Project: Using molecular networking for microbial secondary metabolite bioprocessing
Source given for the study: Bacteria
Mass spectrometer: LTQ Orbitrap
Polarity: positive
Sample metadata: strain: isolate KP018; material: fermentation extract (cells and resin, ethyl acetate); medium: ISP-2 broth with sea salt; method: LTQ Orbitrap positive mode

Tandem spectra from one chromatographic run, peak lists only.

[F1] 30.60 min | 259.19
strong (>30%): 203.127 259.190
medium (5-30%): 185.117 204.109
weak (<5%): 71.896 112.148 113.991 123.880 156.924 160.844 165.839 172.905 181.115 186.992 195.774 204.025 204.194 232.890 237.774 256.760

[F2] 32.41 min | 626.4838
strong (>30%): 283.262 609.455
medium (5-30%): 204.125 273.817 610.459
weak (<5%): 164.838 186.117 204.210 212.927 244.090 248.732 249.716 264.103 284.077 284.266 300.061 327.288 403.079 408.190 415.341 441.447 489.810 582.205 584.162 588.380 589.646 608.563 612.287

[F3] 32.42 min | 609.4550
strong (>30%): 283.262
medium (5-30%): 204.127 273.818
weak (<5%): 173.037 204.042 204.212 217.766 240.918 264.105 265.907 272.097 284.077 301.781 349.917 415.339 418.350 441.446 447.105 473.429 477.772 496.342 504.694 513.713

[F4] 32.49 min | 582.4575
strong (>30%): 283.262 565.428
medium (5-30%): 204.127 273.817 284.266 566.431
weak (<5%): 178.931 202.081 204.042 204.213 264.103 266.291 284.077 317.385 415.340 416.678 441.193 461.078 485.068 535.631

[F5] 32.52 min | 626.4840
strong (>30%): 283.262 609.454
medium (5-30%): 204.039 204.123 273.808 273.820 284.077 284.265 610.457
weak (<5%): 198.783 243.012 264.100 270.084 299.117 310.859 336.655 339.993 373.177 415.337 444.430 478.377 492.251 521.316 574.210 608.559

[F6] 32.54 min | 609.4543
strong (>30%): 204.124 273.817 283.262
medium (5-30%): 204.040 204.209 284.077 284.268
weak (<5%): 187.807 192.827 254.076 256.056 265.766 272.330 273.727 273.885 297.087 308.115 351.328 360.707 401.436 402.394 434.506 435.203 437.130 448.866 450.371 530.089 555.247

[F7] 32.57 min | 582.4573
strong (>30%): 283.262 565.429
medium (5-30%): 204.125 273.818 284.078 284.266 566.433
weak (<5%): 172.146 176.226 187.805 204.040 204.209 214.092 242.829 264.104 265.846 270.168 334.898 371.151 382.317 418.329 443.141 446.413 449.925 516.759 541.142

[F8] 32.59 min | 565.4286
strong (>30%): 283.262
medium (5-30%): 204.125 273.817
weak (<5%): 150.147 163.940 181.913 204.040 204.209 219.828 224.864 253.128 264.104 265.963 266.757 267.238 284.078 297.926 375.001 393.407 415.340 425.735 448.541 459.751 547.853

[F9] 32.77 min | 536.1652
strong (>30%): 204.122 273.817 299.061 503.105 519.137
medium (5-30%): 204.037 204.207 264.104 284.077 504.107 520.138
weak (<5%): 174.045 219.031 265.883 279.768 300.060 338.416 349.973 397.143 410.082 415.290 456.805 489.996

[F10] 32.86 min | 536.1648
strong (>30%): 299.061 503.106 519.137
medium (5-30%): 204.127 273.818 284.077 504.108 520.139
weak (<5%): 166.009 172.063 184.100 202.150 202.241 204.043 204.212 210.200 261.029 273.725 388.361 409.444 410.265 418.354 457.259 503.428

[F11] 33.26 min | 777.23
strong (>30%): 299.061 355.068 371.100 429.087 445.118 503.105 741.192 742.191
medium (5-30%): 204.125 268.977 273.817 285.009 297.081 359.027 389.110 430.088 504.106 519.137
weak (<5%): 266.999 283.029 284.078 300.061 356.069 372.102 446.118 520.135 645.931 725.160

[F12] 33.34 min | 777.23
strong (>30%): 299.061 355.068 371.100 429.087 445.118 503.105 741.192 742.192
medium (5-30%): 204.126 268.978 273.817 285.008 297.081 359.027 389.110 430.086 446.119 504.106 519.137
weak (<5%): 266.998 283.030 284.077 300.060 356.068 372.099 520.137 645.946 725.162

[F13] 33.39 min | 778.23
strong (>30%): 299.061 503.106 504.106 742.192
medium (5-30%): 204.125 297.081 300.061 355.069 356.069 359.027 371.100 372.100 429.087 430.088 445.118 446.119 519.136 520.137 741.192 743.191
weak (<5%): 268.978 283.029 285.008 298.081 360.027 389.110 505.103 726.159

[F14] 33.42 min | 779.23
strong (>30%): 505.104 743.191
medium (5-30%): 204.125 273.818 297.081 299.061 300.060 301.057 355.068 356.069 357.065 359.027 371.100 372.100 373.097 429.087 430.088 431.085 445.118 446.119 447.116 503.106 504.106 521.136 742.192
weak (<5%): 361.024 519.138 520.136

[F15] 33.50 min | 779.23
strong (>30%): 505.104 743.191
medium (5-30%): 204.126 273.818 297.082 299.061 300.061 301.057 355.069 356.069 357.065 359.027 371.101 372.101 373.097 429.088 430.088 431.085 445.119 446.120 447.116 503.106 504.107 521.135 742.193
weak (<5%): 268.978 361.023 519.136

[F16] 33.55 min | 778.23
strong (>30%): 299.061 503.106 504.107 742.192
medium (5-30%): 204.126 273.818 297.082 300.061 355.069 356.069 359.027 371.100 372.100 429.087 430.088 445.119 446.119 519.137 520.138 741.193 743.191
weak (<5%): 268.978 283.030 285.009 298.081 360.027 389.110 505.103

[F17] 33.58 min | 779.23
strong (>30%): 505.104 743.191
medium (5-30%): 204.126 273.818 297.082 299.061 300.060 301.057 355.069 356.069 357.066 359.027 371.100 372.101 373.097 429.087 430.088 431.085 445.119 446.119 447.116 503.106 504.106 521.135 742.194
weak (<5%): 285.008 519.137 744.192

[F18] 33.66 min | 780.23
strong (>30%): 506.103 743.191 744.191
medium (5-30%): 204.126 273.817 299.061 300.060 301.057 309.278 355.070 356.068 357.066 371.100 372.100 373.097 429.087 430.087 431.085 432.085 446.120 447.112 448.117 503.107 504.106 505.104 522.133 645.958 745.189

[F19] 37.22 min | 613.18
strong (>30%): 355.069 356.069 357.066
medium (5-30%): 239.094 285.009 299.061 358.066
weak (<5%): 204.129 240.093 241.091 268.978 269.977 270.974 273.818 286.008 287.005 300.061 301.057 356.371 357.361 371.100 372.100 373.094 374.080 375.076 417.032 579.122 595.154

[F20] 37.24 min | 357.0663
strong (>30%): 270.974 285.009 286.008 287.005
medium (5-30%): 204.128 268.977 269.977 273.817 288.004 305.016 341.035
weak (<5%): 184.139 195.969 204.045 204.212 236.977 264.102 265.861 284.078 289.134 303.019 304.018 308.025 309.022 310.021 327.039 328.029 340.039

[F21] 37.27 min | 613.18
strong (>30%): 355.069 356.069 357.066
medium (5-30%): 239.094 285.009 299.061 358.066
weak (<5%): 204.126 240.093 241.091 268.978 269.977 270.974 273.817 286.008 287.005 300.060 301.057 357.360 371.100 372.100 373.094 374.081 375.076 417.032 491.050 579.122 595.154

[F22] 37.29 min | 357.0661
strong (>30%): 270.974 285.009 286.008 287.005
medium (5-30%): 204.127 268.977 269.977 273.817 288.005 305.016 341.034
weak (<5%): 203.114 204.213 264.104 265.809 265.868 271.975 273.838 284.077 287.216 303.020 304.019 308.025 309.025 310.021 327.031 328.031 340.038

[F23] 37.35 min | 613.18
strong (>30%): 355.069 356.069 357.066
medium (5-30%): 285.009 299.061 358.066
weak (<5%): 204.124 239.094 241.091 268.978 269.977 270.974 273.817 286.008 287.005 300.060 301.057 357.358 371.100 372.099 373.093 374.080 375.076 417.033 491.051 579.122 580.122 595.153

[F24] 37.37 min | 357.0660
strong (>30%): 270.974 285.009 286.008 287.005
medium (5-30%): 204.125 268.978 269.977 273.817 288.004 305.016 341.034
weak (<5%): 109.878 204.041 204.210 264.103 266.740 271.971 284.077 287.217 303.019 304.019 309.024 310.021 326.034 327.035 328.032 339.387 340.038

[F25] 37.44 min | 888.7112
strong (>30%): 273.818 281.247 309.278
medium (5-30%): 284.077 307.263 325.273 646.011 842.073
weak (<5%): 264.105 265.817 265.845 285.334 310.281 341.069 354.105 373.141 439.762 442.753 450.938 540.392 564.404 590.199 606.379 631.421 668.438 788.931

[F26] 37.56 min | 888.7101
strong (>30%): 281.247 309.278
medium (5-30%): 273.817 307.262 310.281 325.273 646.023 805.943
weak (<5%): 264.103 265.840 274.126 278.690 284.077 373.112 418.300 429.890 502.599 578.960 631.415 636.181 659.492 705.220 842.076 852.526 856.321

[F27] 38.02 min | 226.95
strong (>30%): 90.977 158.964 182.153
medium (5-30%): 199.180 204.038 204.122
weak (<5%): 65.072 66.011 66.016 79.985 90.029 116.908 117.053 189.988 204.130 204.206 217.168 220.836

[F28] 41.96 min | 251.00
strong (>30%): 98.984 174.992
medium (5-30%): 204.106
weak (<5%): 60.087 67.978 80.902 83.886 98.040 107.062 152.189 162.952 196.228 196.931 198.140 199.128 201.221 204.022 204.191 204.871 245.965

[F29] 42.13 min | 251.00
strong (>30%): 98.984 174.992
medium (5-30%): 204.105
weak (<5%): 60.046 84.059 96.854 106.956 120.953 193.002 194.820 204.019 204.189

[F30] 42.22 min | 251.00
strong (>30%): 98.984 174.992
medium (5-30%): 204.104
weak (<5%): 90.040 96.897 102.095 131.869 132.150 137.994 140.011 191.895 193.002 204.019 215.808 217.169

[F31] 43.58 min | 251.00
strong (>30%): 98.984 174.992
medium (5-30%): 204.101
weak (<5%): 60.048 64.071 71.092 71.093 80.913 127.998 144.010 159.057 163.857 172.951 174.956 174.958 194.193 204.016 216.018 225.166 239.833
